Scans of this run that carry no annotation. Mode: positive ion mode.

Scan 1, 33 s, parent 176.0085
mass/charge: 69.9838 72.9902 76.9999 86.0031 86.0544 86.9921 87.9618 95.0082 104.0119 106.9998 116.0059 125.0077 146.0064 146.9996
RelativeIntensity: 4 6 11 69 6 24 4 100 58 14 33 12 17 6

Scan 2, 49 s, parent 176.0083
mass/charge: 76.9983 86.0028 86.9930 94.9239 94.9860 95.0086 95.9928 96.0062 104.0146 109.9840 116.0047 125.0116 129.0079 146.0045
RelativeIntensity: 20 20 12 7 4 100 4 5 39 4 8 10 4 6

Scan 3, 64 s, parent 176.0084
mass/charge: 77.9884 85.9830 86.0024 94.9494 95.0088 95.9992 97.9936 104.0120 104.9988 105.0153 107.0024 116.0043 125.0110 137.0029
RelativeIntensity: 8 5 36 6 100 11 9 15 8 7 16 21 17 7

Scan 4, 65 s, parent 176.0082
mass/charge: 77.9925 86.0044 86.9918 94.9702 95.0092 95.0755 96.0017 104.0130 108.8634 116.0066 117.9976 118.9471 125.0095
RelativeIntensity: 6 48 16 6 100 3 11 55 3 7 5 3 18

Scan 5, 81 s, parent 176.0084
mass/charge: 76.9992 77.9898 86.0033 86.0352 90.0022 94.9538 95.0091 96.0004 104.0135 105.0058 116.0058 125.0097 139.0010 146.0168
RelativeIntensity: 18 5 54 7 7 6 100 15 52 6 28 12 6 7

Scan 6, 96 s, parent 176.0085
mass/charge: 72.9937 76.9957 77.9875 86.0029 86.9939 89.9811 95.0085 96.0076 98.9511 104.0144 107.0008 116.0053 125.0118 146.0064
RelativeIntensity: 7 16 32 50 23 7 100 9 9 28 14 31 32 10

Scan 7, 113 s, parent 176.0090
mass/charge: 76.9988 77.9904 86.0028 86.9940 95.0083 96.0028 97.0073 104.0130 107.9854 110.9834 116.0042 125.0105 145.9784 146.0056
RelativeIntensity: 13 10 63 7 100 14 6 26 4 3 40 7 4 12

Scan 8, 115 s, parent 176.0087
mass/charge: 76.9636 76.9979 86.0051 86.9554 89.9998 95.0087 95.0952 104.0149 105.0146 109.9894 116.0065 125.0100 129.0065 137.0060
RelativeIntensity: 4 12 55 4 4 100 5 22 4 4 7 13 4 4

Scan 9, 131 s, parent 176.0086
mass/charge: 76.9999 79.0127 86.0019 86.9923 95.0080 97.0008 102.9422 104.0156 106.9984 115.0267 116.0047 116.9970 125.0102 146.0050
RelativeIntensity: 31 6 52 14 100 5 6 32 4 4 42 5 9 8

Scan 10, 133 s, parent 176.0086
mass/charge: 77.9853 86.0034 86.9919 88.9972 89.9878 95.0085 95.9953 96.0145 97.0023 104.0143 109.9799 116.0056 126.0026 146.0064
RelativeIntensity: 12 52 6 4 4 100 4 5 7 21 5 19 4 9

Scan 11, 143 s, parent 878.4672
mass/charge: 86.0955 201.1243 207.1130 237.1243 255.1351 350.1357 380.1455 416.1655 493.2331 529.2504 642.3320 824.4384 860.4576 878.4737
RelativeIntensity: 31 30 75 48 43 100 94 32 41 29 26 30 40 48

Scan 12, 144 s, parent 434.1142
mass/charge: 71.0478 81.0689 85.0292 109.0990 119.0870 135.1149 153.0196 153.1255 154.1322 235.1695 253.1804 287.0545 288.0610 289.0624
RelativeIntensity: 22 11 9 6 8 8 15 6 6 9 6 100 79 11

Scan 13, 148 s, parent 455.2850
mass/charge: 72.0811 73.0896 79.0200 86.0967 87.1003 94.0761 152.0803 183.1203 196.0693 200.1286 231.1722 241.0228 245.1848 324.1960
RelativeIntensity: 54 17 14 100 25 16 19 33 14 16 32 14 20 17

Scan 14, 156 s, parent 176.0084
mass/charge: 76.9978 77.9870 86.0030 86.9911 87.9961 95.0092 96.0052 97.0007 104.0153 107.0004 116.0052 125.0068 136.9995 146.0065
RelativeIntensity: 12 7 31 11 9 100 8 4 40 14 29 5 5 9

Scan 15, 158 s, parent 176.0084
mass/charge: 69.9874 76.9983 77.9869 86.0028 86.9922 95.0081 96.0090 97.0071 104.0132 105.0092 116.0051 120.9630 125.0078 146.0073
RelativeIntensity: 4 11 10 52 4 100 8 6 32 7 33 4 5 9

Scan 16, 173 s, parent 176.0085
mass/charge: 76.9966 79.0226 86.0026 86.9926 95.0095 95.9988 102.9548 104.0136 106.9990 108.9943 109.9868 116.0058 146.0075
RelativeIntensity: 8 3 34 12 100 4 4 16 4 4 3 20 4

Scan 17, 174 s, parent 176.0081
mass/charge: 76.9972 77.9866 86.0035 86.9931 87.9998 95.0081 96.0066 97.9942 104.0134 106.9994 108.0090 116.0047 137.0045 146.0032
RelativeIntensity: 8 10 20 8 3 100 3 4 34 9 3 14 5 5

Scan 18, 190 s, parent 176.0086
mass/charge: 76.9960 79.0195 81.9951 86.0033 95.0085 99.1204 104.0127 116.0056 118.0294 125.0089 146.0093
RelativeIntensity: 4 4 5 34 100 3 11 26 4 9 4

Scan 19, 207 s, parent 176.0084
mass/charge: 76.9961 79.9790 85.9868 86.0025 86.9910 87.9911 95.0090 95.0939 95.9985 99.0068 102.9523 104.0137 105.0180 116.0045
RelativeIntensity: 7 4 6 40 11 4 100 5 18 4 5 21 4 16

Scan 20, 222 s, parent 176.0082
mass/charge: 76.9980 86.9925 95.0088 95.9958 104.0137 116.0056 126.0062
RelativeIntensity: 9 6 100 7 19 24 6

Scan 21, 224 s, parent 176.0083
mass/charge: 70.0626 77.9861 86.0043 86.9972 90.9837 95.0091 95.9938 99.0031 104.0138 106.9987 116.0051 116.9945 137.0025 146.0081
RelativeIntensity: 6 5 27 21 8 100 9 5 22 11 32 5 8 13

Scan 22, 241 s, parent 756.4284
mass/charge: 91.0558 157.0489 167.0148 329.1978 333.2383 389.2092 390.1651 390.2233 391.2157 419.1086 428.2929 435.2043 437.1550 459.1289
RelativeIntensity: 8 8 8 9 9 100 10 51 9 8 12 8 8 8

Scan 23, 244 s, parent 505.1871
mass/charge: 83.0481 84.0502 135.0884 167.0330 167.9921 195.0958 227.0683 245.0729 286.1273 299.1946 309.1127 327.1237 328.1217 373.1986
RelativeIntensity: 68 15 10 10 7 8 47 14 8 10 7 100 13 7

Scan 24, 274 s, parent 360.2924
mass/charge: 70.0737 79.0200 86.0622 97.0661 97.1016 121.0970 139.1112 167.1421 177.1653 247.2420 265.2567 282.1352 282.2797 283.2810
RelativeIntensity: 11 100 8 16 12 9 7 7 12 15 14 10 57 10

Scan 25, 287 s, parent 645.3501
mass/charge: 91.0540 105.0705 239.1084 337.1081 373.1095 429.1754 477.1716 485.2335 521.2329 533.2327 534.2299 576.2855 589.2968 590.2991
RelativeIntensity: 23 52 15 17 24 18 49 25 23 66 23 26 100 27

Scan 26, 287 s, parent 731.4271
mass/charge: 91.0560 105.0686 149.1250 251.1073 252.1083 305.1411 307.1676 309.1420 335.1660 385.1298 603.2925 663.3691 715.4344 731.4368
RelativeIntensity: 14 18 7 81 17 9 100 9 8 8 9 8 15 10

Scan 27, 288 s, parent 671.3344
mass/charge: 91.0553 105.0707 195.0762 207.0829 251.1069 263.1068 401.1399 491.1810 492.1936 493.2011 547.2495 559.2497 615.2786 616.2720
RelativeIntensity: 21 17 20 15 16 23 18 32 16 14 41 33 100 33

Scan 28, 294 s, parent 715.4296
mass/charge: 91.0532 105.0688 239.1067 251.1066 283.0554 284.0718 307.1712 356.0942 479.1895 535.2480 536.2496 591.3143 592.3170 659.3722
RelativeIntensity: 38 37 65 18 17 15 35 15 40 87 30 100 30 20

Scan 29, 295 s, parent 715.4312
mass/charge: 91.0550 105.0702 227.1083 239.1065 251.1049 252.1100 307.1674 467.1884 479.1922 523.2511 535.2499 536.2510 591.3106 659.3789
RelativeIntensity: 27 69 40 56 84 21 46 41 79 26 87 37 100 22

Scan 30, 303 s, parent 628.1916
mass/charge: 167.0527 207.0318 223.0666 224.0660 225.0417 266.9951 285.0079 286.0114 299.0617 355.0700 356.0707 359.0260 371.1003 429.0873
RelativeIntensity: 18 20 56 23 78 18 35 19 65 100 21 28 54 20

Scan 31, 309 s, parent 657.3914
mass/charge: 227.1048 237.0889 239.1070 249.0881 251.1047 295.1719 307.1694 477.2145 489.2036 533.2715 545.2721 546.2757 601.3297 657.3911
RelativeIntensity: 30 26 44 29 29 21 31 21 50 47 64 23 100 21

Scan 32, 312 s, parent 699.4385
mass/charge: 105.0690 183.0811 225.0935 237.0899 239.1047 463.1900 464.1902 507.2429 517.2399 519.2545 520.2612 531.2579 575.3188 643.3724
RelativeIntensity: 27 33 19 24 22 85 20 22 28 64 26 19 100 24

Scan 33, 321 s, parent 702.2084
mass/charge: 73.0468 91.0556 167.0539 223.0637 225.0426 281.0510 285.0089 297.0851 299.0594 355.0690 356.0736 371.0983 429.0883 445.1204
RelativeIntensity: 42 33 29 49 94 24 70 26 93 100 24 70 41 29

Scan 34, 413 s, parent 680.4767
mass/charge: 147.1167 251.0443 327.0777 383.1393 439.2042 440.2063 495.2686 496.2713 551.3276 552.3310 607.3901 608.3941 663.4554 664.4564
RelativeIntensity: 6 12 23 43 56 15 81 23 57 18 66 20 100 40

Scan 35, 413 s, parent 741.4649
mass/charge: 147.1148 327.0783 383.1397 439.2050 440.2016 495.2672 496.2702 551.3315 552.3374 607.3937 608.3902 663.3826 663.4521 664.4593
RelativeIntensity: 8 12 32 63 16 100 24 42 11 70 13 8 85 36

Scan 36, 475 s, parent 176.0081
mass/charge: 76.9978 77.9888 86.0037 86.9934 95.0088 96.0019 104.0141 107.0029 107.9898 109.9891 116.0056 125.0107 137.0034 146.0077
RelativeIntensity: 13 4 49 11 100 15 28 5 5 5 32 15 4 11

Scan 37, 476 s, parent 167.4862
mass/charge: 87.0226 87.9769 91.9842 92.9941 93.9922 100.0012 101.9981 102.9686 108.0178 109.0060 110.0079 120.9805 138.9903 152.0011
RelativeIntensity: 10 9 19 32 12 60 100 10 42 28 11 10 12 10

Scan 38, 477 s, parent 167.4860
mass/charge: 70.0007 82.9783 91.9837 100.0019 100.0661 101.0002 101.9987 102.9915 103.9792 108.0176 109.0054 121.9853 138.0220 151.9999
RelativeIntensity: 28 16 39 100 17 19 97 20 16 45 50 17 31 31

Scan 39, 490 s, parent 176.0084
mass/charge: 72.9915 76.9995 77.9861 79.0207 86.0031 86.9939 87.9948 95.0091 102.9494 104.0130 108.0121 116.0056 117.0009 125.0110
RelativeIntensity: 5 16 10 6 43 12 5 100 5 36 6 30 5 20

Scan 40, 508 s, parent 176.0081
mass/charge: 76.9978 86.0042 86.9926 87.9978 95.0083 96.0007 99.9895 104.0144 107.0012 116.0043 125.0099 136.8286 146.0078 154.9640
RelativeIntensity: 23 27 25 6 100 9 6 55 7 37 21 8 16 6

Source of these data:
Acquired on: Maxis II HD Bruker q-TOF
Run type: standard
Material: 2,4-bis(3-methylbut-2-enyl)-5-(2-phenylethyl)benzene-1,3-diol
Dataset: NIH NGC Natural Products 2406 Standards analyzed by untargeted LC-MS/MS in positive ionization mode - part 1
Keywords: Natural Products, NIH, Standards, Spectral libraries, Pure compounds
